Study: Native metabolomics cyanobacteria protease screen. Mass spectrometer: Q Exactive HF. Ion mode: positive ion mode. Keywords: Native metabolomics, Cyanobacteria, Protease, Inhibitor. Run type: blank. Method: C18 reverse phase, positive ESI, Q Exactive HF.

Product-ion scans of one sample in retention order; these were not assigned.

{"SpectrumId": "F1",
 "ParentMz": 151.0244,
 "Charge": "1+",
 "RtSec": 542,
 "masses": [67.0552, 81.0705, 95.0864, 109.0652, 151.0242],
 "heights": [0.317, 0.420, 0.463, 0.421, 1.000]}

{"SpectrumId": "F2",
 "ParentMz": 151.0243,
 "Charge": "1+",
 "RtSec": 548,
 "masses": [55.0555, 81.0707, 95.0863, 100.0249, 102.1093, 105.0710, 109.0654, 128.0190, 151.0249],
 "heights": [0.300, 0.298, 0.508, 0.293, 0.248, 0.286, 0.332, 0.438, 1.000]}

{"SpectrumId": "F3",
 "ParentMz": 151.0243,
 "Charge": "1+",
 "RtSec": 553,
 "masses": [53.0786, 70.8817, 95.0862, 105.0700, 109.0650, 109.1015, 133.9405, 151.0245],
 "heights": [0.378, 0.347, 0.755, 0.520, 0.776, 0.472, 0.323, 1.000]}

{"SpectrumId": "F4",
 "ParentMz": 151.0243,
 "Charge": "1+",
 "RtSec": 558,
 "masses": [68.8930, 95.0858, 107.0869, 109.0654, 109.1012, 128.0194, 151.0241],
 "heights": [0.288, 0.665, 0.311, 0.771, 0.440, 0.449, 1.000]}

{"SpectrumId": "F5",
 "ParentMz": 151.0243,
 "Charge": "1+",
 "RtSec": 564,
 "masses": [66.9432, 67.0549, 81.0705, 95.0486, 95.0859, 105.0037, 105.0700, 109.0651, 112.0802, 123.0809, 128.0189, 145.1092, 151.0248],
 "heights": [0.243, 0.276, 0.412, 0.240, 0.533, 0.251, 0.224, 0.433, 0.243, 0.255, 0.379, 0.231, 1.000]}

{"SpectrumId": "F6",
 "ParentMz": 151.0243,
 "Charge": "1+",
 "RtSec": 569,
 "masses": [95.0858, 100.0247, 109.0643, 116.0051, 123.0813, 151.0243],
 "heights": [0.546, 0.265, 0.271, 0.264, 0.245, 1.000]}

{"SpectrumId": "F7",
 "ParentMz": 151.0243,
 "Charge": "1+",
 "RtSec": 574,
 "masses": [81.0704, 93.0550, 95.0860, 105.0703, 109.0653, 123.0807, 151.0249],
 "heights": [0.397, 0.310, 0.476, 0.659, 0.673, 0.470, 1.000]}

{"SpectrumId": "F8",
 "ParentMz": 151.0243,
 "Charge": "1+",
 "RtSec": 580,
 "masses": [75.0268, 81.0703, 87.0223, 95.0860, 100.0245, 109.0653, 109.1016, 151.0242],
 "heights": [0.227, 0.388, 0.213, 0.328, 0.252, 0.307, 0.388, 1.000]}

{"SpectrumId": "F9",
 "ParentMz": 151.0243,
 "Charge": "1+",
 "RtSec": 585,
 "masses": [79.0547, 81.0705, 83.9947, 95.0864, 105.0704, 128.0197, 151.0244],
 "heights": [0.275, 0.274, 0.250, 0.375, 0.307, 0.325, 1.000]}

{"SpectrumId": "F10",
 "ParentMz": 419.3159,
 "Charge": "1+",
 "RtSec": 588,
 "masses": [57.0706, 71.0862, 85.1017, 149.0235],
 "heights": [0.425, 1.000, 0.425, 0.770]}

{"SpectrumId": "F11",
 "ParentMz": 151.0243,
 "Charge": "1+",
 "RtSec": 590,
 "masses": [67.8970, 81.0706, 82.0140, 93.0360, 95.0862, 109.0653, 109.1020, 128.0191, 151.0240],
 "heights": [0.243, 0.409, 0.332, 0.274, 0.660, 0.490, 0.432, 0.447, 1.000]}

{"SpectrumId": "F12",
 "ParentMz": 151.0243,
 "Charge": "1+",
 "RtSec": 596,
 "masses": [95.0498, 95.0863, 109.0651, 109.1017, 123.0812, 128.0199, 151.0244],
 "heights": [0.284, 0.383, 0.404, 0.388, 0.382, 0.362, 1.000]}

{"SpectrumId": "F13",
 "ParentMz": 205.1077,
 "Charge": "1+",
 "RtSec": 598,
 "masses": [137.0084, 153.0036, 155.0191, 171.0140, 197.0659],
 "heights": [0.062, 0.177, 0.232, 1.000, 0.223]}

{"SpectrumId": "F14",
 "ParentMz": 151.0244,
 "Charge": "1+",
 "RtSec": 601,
 "masses": [61.9001, 81.0705, 95.0857, 100.0244, 109.0645, 123.0803, 128.0201, 141.9348, 144.1082, 151.0242],
 "heights": [0.208, 0.363, 0.422, 0.266, 0.323, 0.430, 0.468, 0.247, 0.272, 1.000]}

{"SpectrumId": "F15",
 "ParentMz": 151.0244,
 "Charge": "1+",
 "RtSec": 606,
 "masses": [81.0704, 85.0167, 95.0858, 100.0241, 105.0702, 109.1005, 122.0600, 128.0193, 151.0240],
 "heights": [0.269, 0.224, 0.450, 0.255, 0.272, 0.256, 0.227, 0.414, 1.000]}

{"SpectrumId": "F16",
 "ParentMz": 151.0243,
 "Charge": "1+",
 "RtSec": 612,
 "masses": [81.0706, 95.0861, 105.0705, 109.0653, 128.0191, 151.0250],
 "heights": [0.341, 0.628, 0.375, 0.381, 0.409, 1.000]}

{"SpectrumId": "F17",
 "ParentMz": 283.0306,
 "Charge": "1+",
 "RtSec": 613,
 "masses": [71.0864, 80.0127, 80.9912, 219.9132, 266.9976, 268.9779],
 "heights": [0.038, 0.033, 0.036, 0.124, 0.169, 1.000]}

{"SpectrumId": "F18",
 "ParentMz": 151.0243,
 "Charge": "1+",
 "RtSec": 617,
 "masses": [67.0545, 74.9411, 85.9938, 95.0859, 105.0701, 109.0651, 117.9545, 123.0806, 128.0195, 151.0249],
 "heights": [0.449, 0.304, 0.289, 0.465, 0.378, 0.633, 0.331, 0.509, 0.591, 1.000]}

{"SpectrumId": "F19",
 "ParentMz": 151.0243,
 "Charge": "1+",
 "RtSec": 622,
 "masses": [95.0861, 100.0249, 105.0705, 123.0804, 128.0195, 151.0246],
 "heights": [0.430, 0.475, 0.357, 0.508, 0.471, 1.000]}

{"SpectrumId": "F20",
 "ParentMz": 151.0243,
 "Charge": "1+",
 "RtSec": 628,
 "masses": [52.0362, 55.9917, 95.0860, 105.0706, 109.0652, 128.0192, 151.0242],
 "heights": [0.226, 0.206, 0.417, 0.270, 0.399, 0.358, 1.000]}

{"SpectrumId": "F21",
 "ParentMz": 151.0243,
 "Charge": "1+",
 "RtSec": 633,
 "masses": [81.0703, 93.0361, 93.0708, 95.0854, 105.0702, 109.0649, 109.1018, 128.0194, 141.0337, 151.0245],
 "heights": [0.512, 0.315, 0.495, 0.370, 0.392, 0.504, 0.322, 0.519, 0.361, 1.000]}

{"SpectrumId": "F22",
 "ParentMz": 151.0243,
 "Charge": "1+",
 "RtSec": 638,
 "masses": [75.9512, 81.0703, 95.0865, 105.0698, 109.0651, 128.0192, 151.0244],
 "heights": [0.315, 0.471, 0.488, 0.312, 0.588, 0.802, 1.000]}

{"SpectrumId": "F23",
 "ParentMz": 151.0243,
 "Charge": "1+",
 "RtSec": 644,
 "masses": [67.0550, 81.0704, 95.0857, 105.0704, 109.0656, 115.0026, 123.1171, 128.0194, 151.0243],
 "heights": [0.334, 0.416, 0.544, 0.494, 0.488, 0.244, 0.283, 0.417, 1.000]}

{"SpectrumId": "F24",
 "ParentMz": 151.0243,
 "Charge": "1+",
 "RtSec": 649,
 "masses": [72.0220, 81.0702, 100.0248, 105.0033, 105.0697, 109.0651, 109.1014, 127.9498, 128.0196, 151.0236],
 "heights": [0.183, 0.371, 0.321, 0.322, 0.234, 0.304, 0.317, 0.235, 0.358, 1.000]}

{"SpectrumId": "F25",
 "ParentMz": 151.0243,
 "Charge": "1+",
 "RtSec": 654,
 "masses": [71.9202, 81.0705, 93.0701, 95.0859, 105.0707, 107.0861, 109.0651, 123.0801, 128.0195, 151.0246],
 "heights": [0.329, 0.670, 0.363, 0.500, 0.514, 0.338, 0.302, 0.362, 0.353, 1.000]}

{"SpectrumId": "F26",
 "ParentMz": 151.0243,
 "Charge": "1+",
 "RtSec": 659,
 "masses": [54.9504, 81.0704, 93.0698, 95.0861, 100.0245, 109.0650, 109.1014, 123.0811, 151.0246],
 "heights": [0.219, 0.580, 0.261, 0.516, 0.348, 0.616, 0.451, 0.355, 1.000]}

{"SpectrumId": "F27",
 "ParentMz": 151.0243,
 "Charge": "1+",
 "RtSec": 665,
 "masses": [95.0857, 100.0248, 109.0651, 109.1014, 113.1250, 121.9909, 123.0794, 128.0194, 133.9984, 136.0636, 151.0239],
 "heights": [0.690, 0.290, 0.515, 0.476, 0.273, 0.269, 0.311, 0.482, 0.248, 0.274, 1.000]}

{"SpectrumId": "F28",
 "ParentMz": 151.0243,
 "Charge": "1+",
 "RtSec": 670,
 "masses": [95.0859, 105.0698, 123.0810, 151.0242],
 "heights": [0.602, 0.407, 0.425, 1.000]}

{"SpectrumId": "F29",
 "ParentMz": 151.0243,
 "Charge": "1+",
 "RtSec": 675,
 "masses": [67.0546, 81.0706, 85.8800, 92.8917, 92.9394, 95.0858, 105.0041, 109.0654, 109.1022, 128.0193, 151.0244],
 "heights": [0.397, 0.293, 0.282, 0.280, 0.281, 0.688, 0.387, 0.488, 0.307, 0.491, 1.000]}

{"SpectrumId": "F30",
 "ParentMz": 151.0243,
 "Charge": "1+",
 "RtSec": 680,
 "masses": [73.0077, 81.0703, 95.0860, 105.0698, 109.0650, 109.1017, 118.0504, 123.0813, 128.0191, 133.1011, 151.0242],
 "heights": [0.257, 0.519, 0.779, 0.340, 0.371, 0.421, 0.266, 0.336, 0.411, 0.269, 1.000]}

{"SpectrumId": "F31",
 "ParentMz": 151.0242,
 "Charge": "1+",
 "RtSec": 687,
 "masses": [67.0551, 81.0703, 93.9061, 95.0861, 109.0651, 111.9621, 128.0197, 131.9995, 151.0244],
 "heights": [0.259, 0.375, 0.281, 1.000, 0.482, 0.292, 0.432, 0.290, 0.694]}

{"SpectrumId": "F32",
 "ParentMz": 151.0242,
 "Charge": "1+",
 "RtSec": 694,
 "masses": [67.0548, 81.0703, 95.0860, 100.0245, 105.0701, 109.0650, 109.1015, 123.0806, 128.0193, 151.0239],
 "heights": [0.456, 0.717, 0.750, 0.380, 0.502, 0.434, 0.375, 0.423, 0.541, 1.000]}

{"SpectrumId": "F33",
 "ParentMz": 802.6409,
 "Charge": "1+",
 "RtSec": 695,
 "masses": [57.0706, 70.0128, 74.0970, 219.9675, 303.3268, 764.1518],
 "heights": [0.128, 0.032, 1.000, 0.109, 0.039, 0.042]}

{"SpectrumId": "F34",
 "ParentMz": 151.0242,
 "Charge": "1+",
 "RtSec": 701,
 "masses": [55.0618, 67.0547, 81.0705, 95.0861, 105.0703, 109.0651, 109.1014, 123.0804, 128.0191, 151.0245],
 "heights": [0.345, 0.343, 0.691, 0.999, 0.569, 0.375, 0.591, 0.546, 0.649, 1.000]}

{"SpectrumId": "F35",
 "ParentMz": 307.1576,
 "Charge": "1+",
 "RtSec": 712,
 "masses": [197.0118, 198.9904, 213.0066, 214.9861, 225.0424, 229.0015, 232.9965, 239.0573, 241.0380, 247.0118, 255.0527, 257.0317, 303.3366, 307.1568],
 "heights": [0.313, 0.177, 0.385, 0.458, 0.153, 1.000, 0.140, 0.142, 0.158, 0.212, 0.175, 0.143, 0.167, 0.133]}

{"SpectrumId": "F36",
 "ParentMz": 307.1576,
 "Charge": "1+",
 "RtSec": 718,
 "masses": [197.0116, 198.9908, 210.9922, 213.0066, 214.9862, 225.0431, 229.0015, 232.9966, 239.0582, 241.0376, 247.0127, 255.0535, 257.0323, 307.1584],
 "heights": [0.328, 0.215, 0.093, 0.487, 0.577, 0.199, 1.000, 0.167, 0.126, 0.147, 0.282, 0.140, 0.214, 0.136]}

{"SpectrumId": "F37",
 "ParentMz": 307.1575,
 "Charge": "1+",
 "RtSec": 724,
 "masses": [197.0113, 198.9904, 210.9910, 213.0068, 214.9861, 225.0429, 229.0013, 232.9972, 239.0583, 241.0371, 247.0117, 255.0538, 257.0326, 307.1556],
 "heights": [0.257, 0.217, 0.083, 0.415, 0.507, 0.138, 1.000, 0.164, 0.129, 0.168, 0.177, 0.184, 0.199, 0.132]}

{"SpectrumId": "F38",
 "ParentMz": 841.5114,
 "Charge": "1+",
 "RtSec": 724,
 "masses": [136.9782, 230.9930, 259.9667, 377.2643, 615.4968],
 "heights": [0.056, 0.081, 0.055, 0.124, 1.000]}

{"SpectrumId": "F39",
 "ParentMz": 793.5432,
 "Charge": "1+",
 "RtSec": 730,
 "masses": [57.0706, 71.0859, 85.0293, 178.0910, 219.9694, 279.3327, 497.3090, 501.4691, 537.3049, 793.5430],
 "heights": [0.087, 0.056, 0.075, 0.053, 0.187, 0.060, 0.267, 0.053, 0.059, 1.000]}

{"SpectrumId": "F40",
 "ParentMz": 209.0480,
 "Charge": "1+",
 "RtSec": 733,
 "masses": [69.0706, 121.9974, 209.0478],
 "heights": [0.339, 0.272, 1.000]}

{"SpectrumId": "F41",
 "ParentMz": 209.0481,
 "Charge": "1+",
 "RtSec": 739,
 "masses": [55.0547, 155.8072, 203.9375, 209.0480],
 "heights": [0.271, 0.263, 0.281, 1.000]}

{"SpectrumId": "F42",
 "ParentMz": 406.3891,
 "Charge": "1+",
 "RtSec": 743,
 "masses": [57.0706, 73.8965, 74.0970, 79.9446, 126.8277, 171.8131, 242.7505, 303.3275],
 "heights": [0.127, 0.035, 1.000, 0.031, 0.032, 0.043, 0.033, 0.120]}

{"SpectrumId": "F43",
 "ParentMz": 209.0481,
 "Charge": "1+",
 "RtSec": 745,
 "masses": [126.9141, 194.9955, 209.0482],
 "heights": [0.298, 0.364, 1.000]}

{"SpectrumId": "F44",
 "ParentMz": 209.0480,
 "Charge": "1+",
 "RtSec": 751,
 "masses": [56.9820, 150.9648, 209.0482],
 "heights": [0.369, 0.430, 1.000]}

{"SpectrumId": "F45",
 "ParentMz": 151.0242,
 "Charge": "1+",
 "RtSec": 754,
 "masses": [81.0704, 95.0860, 109.0650, 128.0197, 134.9458, 151.0244],
 "heights": [0.392, 0.431, 0.572, 0.488, 0.224, 1.000]}

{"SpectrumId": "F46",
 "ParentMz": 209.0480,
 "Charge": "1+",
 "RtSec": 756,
 "masses": [51.9718, 167.9354, 180.0618, 193.8922, 194.9968, 209.0479],
 "heights": [0.428, 0.455, 0.479, 0.539, 0.539, 1.000]}

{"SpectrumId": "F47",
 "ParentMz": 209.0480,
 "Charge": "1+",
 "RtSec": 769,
 "masses": [87.1102, 209.0472],
 "heights": [0.529, 1.000]}

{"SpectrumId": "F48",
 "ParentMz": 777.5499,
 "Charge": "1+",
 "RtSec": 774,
 "masses": [61.0291, 83.1028, 85.0287, 91.0396, 102.8782, 283.0195, 287.2187, 303.0714, 495.2919, 497.3062, 521.3050, 523.3199, 714.1980, 777.5491],
 "heights": [0.052, 0.056, 0.071, 0.061, 0.050, 0.061, 0.051, 0.055, 0.171, 0.061, 0.053, 0.148, 0.053, 1.000]}

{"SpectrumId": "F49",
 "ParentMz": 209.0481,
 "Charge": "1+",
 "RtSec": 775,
 "masses": [96.0892, 123.8461, 203.9386, 209.0483],
 "heights": [0.610, 0.553, 0.931, 1.000]}

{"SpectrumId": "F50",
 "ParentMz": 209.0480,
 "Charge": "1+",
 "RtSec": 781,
 "masses": [72.1056, 135.0656, 150.1485, 169.8798, 184.1075, 203.9387, 209.0483],
 "heights": [0.230, 0.250, 0.244, 0.239, 0.233, 0.294, 1.000]}

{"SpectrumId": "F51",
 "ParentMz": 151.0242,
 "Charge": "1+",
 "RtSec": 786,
 "masses": [81.0704, 86.1153, 95.0495, 105.0702, 109.1013, 128.0190, 151.0241],
 "heights": [0.285, 0.239, 0.276, 0.399, 0.432, 0.327, 1.000]}

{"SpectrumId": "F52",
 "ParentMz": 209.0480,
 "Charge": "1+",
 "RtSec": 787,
 "masses": [62.9394, 83.1143, 179.1047, 209.0473],
 "heights": [0.802, 0.763, 0.832, 1.000]}

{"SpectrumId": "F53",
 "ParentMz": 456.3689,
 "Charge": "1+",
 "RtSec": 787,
 "masses": [102.0063, 151.8040, 153.0032, 155.0191, 171.0139, 197.0666, 216.9926, 303.3384, 331.6774],
 "heights": [0.042, 0.058, 0.146, 0.282, 1.000, 0.356, 0.320, 0.103, 0.058]}

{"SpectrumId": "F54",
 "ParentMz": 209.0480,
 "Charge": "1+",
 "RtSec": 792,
 "masses": [110.8664, 203.9375, 209.0478],
 "heights": [0.365, 0.343, 1.000]}

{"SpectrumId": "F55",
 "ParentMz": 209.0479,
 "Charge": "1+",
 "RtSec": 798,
 "masses": [95.0859, 203.9402, 209.0470],
 "heights": [0.511, 0.468, 1.000]}

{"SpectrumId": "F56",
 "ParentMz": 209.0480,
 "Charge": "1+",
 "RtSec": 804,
 "masses": [93.0698, 115.0839, 128.1575, 209.0474],
 "heights": [0.283, 0.307, 0.325, 1.000]}

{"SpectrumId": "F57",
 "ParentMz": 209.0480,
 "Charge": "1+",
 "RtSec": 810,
 "masses": [80.0554, 192.9821, 209.0477],
 "heights": [0.392, 0.513, 1.000]}

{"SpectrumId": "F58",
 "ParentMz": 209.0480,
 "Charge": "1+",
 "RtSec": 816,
 "masses": [63.9703, 67.0546, 83.0862, 209.0475],
 "heights": [0.456, 0.405, 0.626, 1.000]}

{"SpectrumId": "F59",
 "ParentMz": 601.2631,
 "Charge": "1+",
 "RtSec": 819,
 "masses": [128.9253, 219.9655, 219.9885, 238.1131, 270.9862, 303.3349, 375.0992, 421.8579, 601.2631],
 "heights": [0.038, 0.144, 0.043, 0.041, 0.123, 0.062, 0.051, 0.044, 1.000]}

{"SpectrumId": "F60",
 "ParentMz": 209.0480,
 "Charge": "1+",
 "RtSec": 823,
 "masses": [54.0452, 167.0553, 203.9390, 209.0477],
 "heights": [0.258, 0.303, 0.352, 1.000]}

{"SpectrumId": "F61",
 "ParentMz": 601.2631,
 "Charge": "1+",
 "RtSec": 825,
 "masses": [96.9263, 136.8321, 167.0535, 198.9646, 217.2318, 217.2567, 266.2165, 270.9864, 303.3350, 345.0254, 601.2630],
 "heights": [0.024, 0.027, 0.022, 0.042, 0.118, 0.049, 0.031, 0.130, 0.039, 0.047, 1.000]}

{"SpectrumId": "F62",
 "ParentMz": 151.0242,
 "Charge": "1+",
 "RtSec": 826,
 "masses": [79.9001, 81.0708, 93.0367, 95.0864, 100.0249, 109.0655, 128.0195, 151.0246],
 "heights": [0.353, 0.601, 0.357, 0.741, 0.482, 0.574, 0.736, 1.000]}

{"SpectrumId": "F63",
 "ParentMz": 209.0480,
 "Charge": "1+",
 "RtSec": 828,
 "masses": [165.7994, 173.8757, 209.0476],
 "heights": [0.226, 0.218, 1.000]}

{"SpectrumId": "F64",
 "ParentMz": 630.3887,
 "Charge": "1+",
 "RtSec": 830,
 "masses": [57.0706, 74.0970, 101.0411, 108.8782, 303.3236, 340.2549, 568.8365],
 "heights": [0.102, 1.000, 0.051, 0.059, 0.175, 0.058, 0.064]}

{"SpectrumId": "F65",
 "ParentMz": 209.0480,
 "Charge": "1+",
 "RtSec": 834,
 "masses": [58.9205, 209.0485],
 "heights": [0.268, 1.000]}

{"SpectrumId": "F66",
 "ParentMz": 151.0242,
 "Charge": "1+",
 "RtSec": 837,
 "masses": [81.0707, 95.0861, 128.0198, 139.9355, 146.0301, 151.0246],
 "heights": [0.314, 0.599, 0.410, 0.242, 0.379, 1.000]}

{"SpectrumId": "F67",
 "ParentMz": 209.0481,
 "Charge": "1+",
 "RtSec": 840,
 "masses": [57.0032, 134.0787, 203.9373, 209.0484],
 "heights": [0.265, 0.311, 0.446, 1.000]}

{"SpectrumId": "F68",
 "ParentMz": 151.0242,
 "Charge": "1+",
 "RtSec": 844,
 "masses": [66.0359, 67.0547, 81.0703, 95.0861, 100.0248, 105.0695, 109.0650, 123.0804, 128.0197, 151.0242],
 "heights": [0.273, 0.286, 0.442, 0.377, 0.437, 0.466, 0.551, 0.681, 0.430, 1.000]}

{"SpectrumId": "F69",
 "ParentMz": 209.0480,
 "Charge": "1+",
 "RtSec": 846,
 "masses": [61.7195, 73.2584, 81.3338, 103.5625, 148.6813, 153.4916, 159.4993, 209.0481],
 "heights": [0.386, 0.347, 0.343, 0.326, 0.444, 0.320, 0.383, 1.000]}

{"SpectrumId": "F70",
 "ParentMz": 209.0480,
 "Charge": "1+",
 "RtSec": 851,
 "masses": [64.0257, 209.0473],
 "heights": [0.203, 1.000]}

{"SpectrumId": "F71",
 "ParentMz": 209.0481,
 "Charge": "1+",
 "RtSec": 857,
 "masses": [58.9012, 209.0480],
 "heights": [0.273, 1.000]}

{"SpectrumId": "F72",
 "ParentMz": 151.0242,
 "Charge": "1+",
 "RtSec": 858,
 "masses": [81.0705, 102.1061, 109.0652, 128.0192, 151.0247],
 "heights": [0.538, 0.268, 0.398, 0.745, 1.000]}

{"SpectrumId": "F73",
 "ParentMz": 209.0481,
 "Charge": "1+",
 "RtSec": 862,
 "masses": [57.0352, 207.0339, 209.0485],
 "heights": [0.391, 0.445, 1.000]}

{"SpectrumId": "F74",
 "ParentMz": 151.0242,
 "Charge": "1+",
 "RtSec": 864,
 "masses": [81.0700, 88.0067, 95.0859, 100.0251, 103.0191, 109.0652, 109.1016, 128.0197, 151.0246],
 "heights": [0.550, 0.308, 0.644, 0.365, 0.314, 0.480, 0.372, 0.669, 1.000]}

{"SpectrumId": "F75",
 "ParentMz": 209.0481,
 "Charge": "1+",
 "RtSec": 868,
 "masses": [50.7780, 52.5436, 62.8546, 67.7327, 82.2950, 93.3200, 209.0470],
 "heights": [0.411, 0.409, 0.497, 0.466, 0.396, 0.386, 1.000]}

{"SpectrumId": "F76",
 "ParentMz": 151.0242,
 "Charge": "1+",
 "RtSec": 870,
 "masses": [70.9834, 89.0774, 95.0859, 105.0703, 109.0651, 117.9921, 120.9784, 123.0813, 128.0197, 151.0244],
 "heights": [0.398, 0.360, 0.682, 0.621, 0.933, 0.393, 0.369, 0.452, 0.789, 1.000]}

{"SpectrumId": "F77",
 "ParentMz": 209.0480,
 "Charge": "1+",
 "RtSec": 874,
 "masses": [167.8585, 209.0482],
 "heights": [0.275, 1.000]}

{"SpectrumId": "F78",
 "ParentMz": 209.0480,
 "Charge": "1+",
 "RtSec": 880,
 "masses": [56.9609, 59.9207, 63.0828, 209.0470],
 "heights": [0.191, 0.227, 0.213, 1.000]}

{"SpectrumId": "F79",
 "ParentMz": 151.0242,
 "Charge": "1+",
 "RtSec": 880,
 "masses": [54.0143, 81.0703, 95.0858, 105.0695, 109.0660, 123.0803, 128.0192, 146.0311, 151.0242],
 "heights": [0.302, 0.906, 0.555, 0.398, 0.654, 0.549, 0.737, 0.363, 1.000]}

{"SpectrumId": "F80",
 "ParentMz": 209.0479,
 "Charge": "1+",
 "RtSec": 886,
 "masses": [53.4658, 121.3292, 141.3115, 168.5577, 189.4641, 209.0477],
 "heights": [0.244, 0.289, 0.272, 0.270, 0.314, 1.000]}

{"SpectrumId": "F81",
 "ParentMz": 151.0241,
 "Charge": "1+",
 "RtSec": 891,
 "masses": [69.0990, 81.0702, 95.0859, 100.0247, 109.0652, 113.9145, 128.0197, 151.0242],
 "heights": [0.272, 0.481, 0.806, 0.311, 0.627, 0.342, 0.519, 1.000]}

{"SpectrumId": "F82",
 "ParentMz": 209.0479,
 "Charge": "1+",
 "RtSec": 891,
 "masses": [52.0327, 209.0462],
 "heights": [0.177, 1.000]}

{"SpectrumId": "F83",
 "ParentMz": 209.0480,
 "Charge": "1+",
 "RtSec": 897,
 "masses": [160.9447, 207.0323, 209.0475],
 "heights": [0.244, 0.325, 1.000]}

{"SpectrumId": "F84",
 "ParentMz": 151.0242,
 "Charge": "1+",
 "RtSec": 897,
 "masses": [67.0549, 78.0942, 81.0704, 95.0855, 100.0242, 123.1164, 128.0195, 151.0242],
 "heights": [0.395, 0.269, 0.462, 0.589, 0.434, 0.319, 0.433, 1.000]}

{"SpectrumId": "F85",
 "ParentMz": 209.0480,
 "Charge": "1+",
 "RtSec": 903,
 "masses": [165.8345, 195.9802, 209.0487],
 "heights": [0.227, 0.237, 1.000]}

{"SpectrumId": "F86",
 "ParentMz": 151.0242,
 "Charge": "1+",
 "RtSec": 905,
 "masses": [81.0704, 95.0861, 109.0655, 151.0250],
 "heights": [0.551, 0.509, 0.519, 1.000]}

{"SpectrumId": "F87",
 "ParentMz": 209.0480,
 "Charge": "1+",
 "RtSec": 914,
 "masses": [117.9602, 209.0481],
 "heights": [0.387, 1.000]}

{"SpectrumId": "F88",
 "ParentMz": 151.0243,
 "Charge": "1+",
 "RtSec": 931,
 "masses": [70.0660, 82.0143, 95.0854, 100.0247, 105.0034, 109.0647, 128.0193, 146.0300, 151.0240],
 "heights": [0.330, 0.256, 0.293, 0.428, 0.325, 0.446, 1.000, 0.363, 0.471]}

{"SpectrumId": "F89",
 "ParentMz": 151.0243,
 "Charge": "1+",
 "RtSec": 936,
 "masses": [81.0701, 95.0861, 100.0243, 109.0651, 109.1010, 109.9031, 128.0192, 146.0303, 151.0242],
 "heights": [0.369, 0.356, 0.531, 0.342, 0.414, 0.469, 1.000, 0.431, 0.613]}

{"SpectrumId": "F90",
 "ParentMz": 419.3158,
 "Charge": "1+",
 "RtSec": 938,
 "masses": [57.0705, 71.0862, 85.1017, 149.0232],
 "heights": [0.517, 1.000, 0.506, 0.881]}

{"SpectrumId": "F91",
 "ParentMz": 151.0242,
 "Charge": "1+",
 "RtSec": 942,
 "masses": [68.9434, 100.0246, 105.0698, 109.9030, 117.9661, 123.0817, 128.0194, 151.0240],
 "heights": [0.342, 0.402, 0.355, 0.396, 0.473, 0.431, 1.000, 0.987]}
